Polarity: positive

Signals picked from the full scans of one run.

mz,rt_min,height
720.721,16.68,2.9e1
530.455,16.68,2.1e1
462.853,16.68,1.5e1
676.665,16.69,6.9e1
635.623,16.69,6.0e1
541.553,16.69,2.9e1
484.491,16.69,2.6e1
362.929,16.70,5.9e1
672.628,16.70,5.5e1
508.479,16.70,5.0e1
699.640,16.70,3.0e1
802.788,16.70,2.4e1
147.932,16.70,2.1e1
757.694,16.70,2.1e1
705.675,16.70,2.1e1
748.753,16.70,1.8e1
313.233,16.70,1.8e1
574.526,16.71,7.2e1
534.497,16.71,5.9e1
546.500,16.71,4.5e1
615.548,16.71,4.4e1
613.546,16.71,3.7e1
129.988,16.71,3.5e1
511.493,16.71,3.1e1
734.776,16.71,3.0e1
744.720,16.71,2.5e1
513.506,16.71,2.5e1
761.729,16.71,1.3e1
680.696,16.72,4.1e1
689.668,16.72,3.6e1
558.493,16.72,3.3e1
401.938,16.72,2.5e1
507.466,16.72,2.4e1
186.152,16.72,2.3e1
717.713,16.72,2.0e1
711.687,16.72,1.9e1
103.953,16.72,1.6e1
630.587,16.73,6.9e1
678.675,16.73,6.1e1
704.694,16.73,4.3e1
654.591,16.73,3.8e1
523.496,16.73,3.4e1
673.632,16.73,3.2e1
611.618,16.73,3.0e1
497.473,16.73,2.2e1
136.021,16.73,1.9e1
666.665,16.73,6.0e1
631.587,16.73,5.6e1
628.575,16.73,5.4e1
553.546,16.73,5.1e1
615.558,16.73,4.2e1
494.465,16.73,3.7e1
621.604,16.74,7.0e1
603.557,16.74,5.8e1
617.578,16.74,5.3e1
684.636,16.74,4.2e1
547.500,16.74,3.9e1
625.644,16.74,3.6e1
566.893,16.74,3.3e1
470.481,16.74,2.0e1
650.648,16.75,7.7e1
607.597,16.75,7.1e1
692.691,16.75,5.6e1
629.582,16.75,4.7e1
572.515,16.75,4.1e1
679.688,16.75,3.5e1
599.529,16.75,3.2e1
634.875,16.75,2.8e1
595.594,16.76,7.0e1
704.708,16.76,5.9e1
571.485,16.76,3.1e1
484.475,16.76,2.9e1
515.376,16.76,2.5e1
304.973,16.76,1.3e1
554.560,16.77,7.6e1
676.671,16.77,7.5e1
672.637,16.77,5.6e1
560.509,16.77,5.5e1
702.679,16.77,5.0e1
661.644,16.77,4.7e1
506.470,16.77,3.8e1
643.580,16.77,3.8e1
732.734,16.77,3.4e1
687.652,16.77,2.9e1
149.023,16.77,2.2e1
369.289,16.77,1.7e1
664.669,16.78,6.6e1
534.506,16.78,6.1e1
672.643,16.78,5.7e1
663.655,16.78,5.5e1
560.519,16.78,5.4e1
563.534,16.78,5.2e1
637.640,16.78,5.0e1
510.508,16.78,4.9e1
495.460,16.78,2.4e1
738.693,16.78,2.0e1
397.344,16.78,1.8e1
635.616,16.79,5.8e1
656.609,16.79,5.6e1
601.545,16.79,4.3e1
629.569,16.79,4.3e1
677.655,16.79,4.2e1
685.438,16.79,2.9e1
671.622,16.79,2.3e1
673.896,16.79,1.6e1
652.667,16.79,7.0e1
674.666,16.79,7.0e1
649.637,16.79,6.2e1
628.581,16.79,5.3e1
540.546,16.80,7.4e1
406.333,16.80,5.9e1
480.454,16.80,2.8e1
730.709,16.80,2.5e1
527.535,16.80,2.5e1
575.404,16.80,2.3e1
574.531,16.81,6.6e1
469.918,16.81,3.0e1
514.523,16.81,2.4e1
478.438,16.81,2.1e1
438.397,16.81,1.7e1
700.675,16.82,4.7e1
556.575,16.82,4.3e1
494.476,16.82,3.6e1
641.562,16.82,3.0e1
500.521,16.82,2.1e1
543.444,16.82,1.9e1
483.463,16.82,1.6e1
510.499,16.83,6.6e1
678.679,16.83,6.4e1
508.486,16.83,5.5e1
642.591,16.83,5.3e1
520.480,16.83,4.9e1
698.658,16.83,3.5e1
542.564,16.83,3.2e1
530.466,16.83,2.5e1
468.452,16.83,2.4e1
705.672,16.83,2.2e1
605.913,16.83,1.8e1
619.596,16.84,6.2e1
614.554,16.84,5.1e1
549.515,16.84,4.7e1
716.697,16.84,4.1e1
541.548,16.84,3.2e1
544.485,16.84,2.9e1
313.230,16.84,2.3e1
452.420,16.84,1.9e1
637.631,16.84,6.4e1
557.097,16.84,2.7e1
497.485,16.84,2.1e1
746.705,16.84,1.8e1
301.151,16.84,1.4e1
524.511,16.85,7.2e1
658.618,16.85,6.5e1
666.684,16.85,5.7e1
704.683,16.85,4.8e1
651.647,16.85,4.0e1
734.753,16.85,3.7e1
613.545,16.85,3.5e1
571.495,16.85,3.3e1
502.424,16.85,1.8e1
660.638,16.86,7.4e1
595.585,16.86,6.3e1
600.536,16.86,4.7e1
569.584,16.86,4.4e1
535.490,16.86,4.3e1
702.685,16.86,4.1e1
326.874,16.86,3.2e1
466.438,16.86,2.0e1
406.328,16.87,6.1e1
575.516,16.87,4.4e1
523.489,16.87,3.6e1
507.463,16.87,2.9e1
514.530,16.87,2.4e1
551.529,16.88,5.3e1
487.367,16.88,3.7e1
641.576,16.88,3.2e1
657.590,16.88,3.1e1
710.659,16.88,2.4e1
111.019,16.88,1.4e1
574.522,16.89,6.3e1
633.609,16.89,5.6e1
572.514,16.89,4.7e1
355.279,16.89,2.6e1
770.846,16.89,2.1e1
673.873,16.89,1.7e1
619.590,16.90,7.3e1
565.547,16.90,6.3e1
603.554,16.90,6.1e1
631.593,16.90,4.8e1
686.654,16.90,4.4e1
643.592,16.90,3.8e1
671.618,16.90,2.6e1
760.752,16.90,2.4e1
763.533,16.90,2.1e1
809.858,16.90,1.8e1
589.535,16.90,5.6e1
677.669,16.90,3.8e1
407.325,16.90,1.7e1
495.461,16.90,1.6e1
674.652,16.91,7.2e1
